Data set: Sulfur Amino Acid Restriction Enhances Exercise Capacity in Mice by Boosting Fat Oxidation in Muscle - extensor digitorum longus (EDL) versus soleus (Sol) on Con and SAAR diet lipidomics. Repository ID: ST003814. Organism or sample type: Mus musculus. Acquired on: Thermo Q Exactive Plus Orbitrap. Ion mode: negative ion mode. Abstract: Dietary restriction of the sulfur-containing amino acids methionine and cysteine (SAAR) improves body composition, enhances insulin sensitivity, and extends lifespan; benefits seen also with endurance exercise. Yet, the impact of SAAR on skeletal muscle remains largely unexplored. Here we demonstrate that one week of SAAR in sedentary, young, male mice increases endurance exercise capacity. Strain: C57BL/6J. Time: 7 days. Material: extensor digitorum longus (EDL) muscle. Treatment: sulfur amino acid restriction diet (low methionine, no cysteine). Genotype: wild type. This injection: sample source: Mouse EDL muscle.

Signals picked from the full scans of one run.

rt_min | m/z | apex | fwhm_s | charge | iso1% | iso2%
9.80 | 361.274 | 2.6e5 | 38 | - | - | -
9.80 | 375.290 | 2.4e5 | 71 | - | - | -
9.80 | 553.227 | 2.2e5 | 11 | - | - | -
9.80 | 586.433 | 1.7e5 | 36 | - | - | -
9.80 | 553.483 | 1.6e5 | 21 | - | - | -
9.80 | 223.134 | 1.5e5 | 45 | - | - | -
9.80 | 367.227 | 1.5e5 | 11 | - | - | -
9.80 | 653.401 | 1.3e5 | 11 | - | - | -
9.80 | 661.423 | 1.3e5 | 14 | - | - | -
9.80 | 524.440 | 1.3e5 | 8 | - | - | -
9.80 | 455.374 | 1.2e5 | 10 | - | - | -
9.80 | 559.226 | 1.2e5 | 18 | - | - | -
9.83 | 760.585 | 5.1e5 | 13 | 1 | 64 | -
9.83 | 415.307 | 5.0e5 | 17 | - | - | -
9.83 | 733.565 | 4.3e5 | 13 | 1 | 57 | -
9.83 | 973.629 | 3.2e5 | 13 | 1 | 61 | -
9.83 | 591.441 | 2.5e5 | 11 | 1 | 25 | -
9.83 | 227.308 | 2.1e5 | 7 | - | - | -
9.83 | 407.353 | 1.9e5 | 8 | - | - | -
9.83 | 664.400 | 1.6e5 | 6 | - | - | -
9.83 | 722.274 | 1.4e5 | 10 | - | - | -
9.83 | 337.237 | 1.4e5 | 11 | - | - | -
9.83 | 371.279 | 1.4e5 | 8 | - | - | -
9.83 | 313.748 | 1.2e5 | 18 | - | - | -
9.85 | 477.224 | 5.3e5 | 21 | - | - | -
9.85 | 757.610 | 4.9e5 | 13 | 1 | 48 | -
9.85 | 479.410 | 4.9e5 | 31 | - | - | -
9.85 | 439.379 | 4.9e5 | 14 | 1 | 25 | -
9.85 | 719.427 | 4.0e5 | 15 | 1 | 56 | -
9.85 | 313.048 | 3.3e5 | 10 | - | - | -
9.85 | 407.220 | 1.8e5 | 17 | - | - | -
9.85 | 567.333 | 1.4e5 | 10 | - | - | -
9.85 | 281.176 | 1.4e5 | 18 | - | - | -
9.85 | 658.489 | 1.3e5 | 14 | - | - | -
9.87 | 993.860 | 4.3e5 | 15 | - | - | -
9.87 | 383.317 | 3.8e5 | 35 | - | - | -
9.87 | 687.410 | 1.9e5 | 29 | 1 | 55 | -
9.87 | 961.630 | 1.5e5 | 11 | 1 | 82 | -
9.87 | 652.401 | 1.5e5 | 10 | - | - | -
9.87 | 962.570 | 1.5e5 | 14 | - | - | -
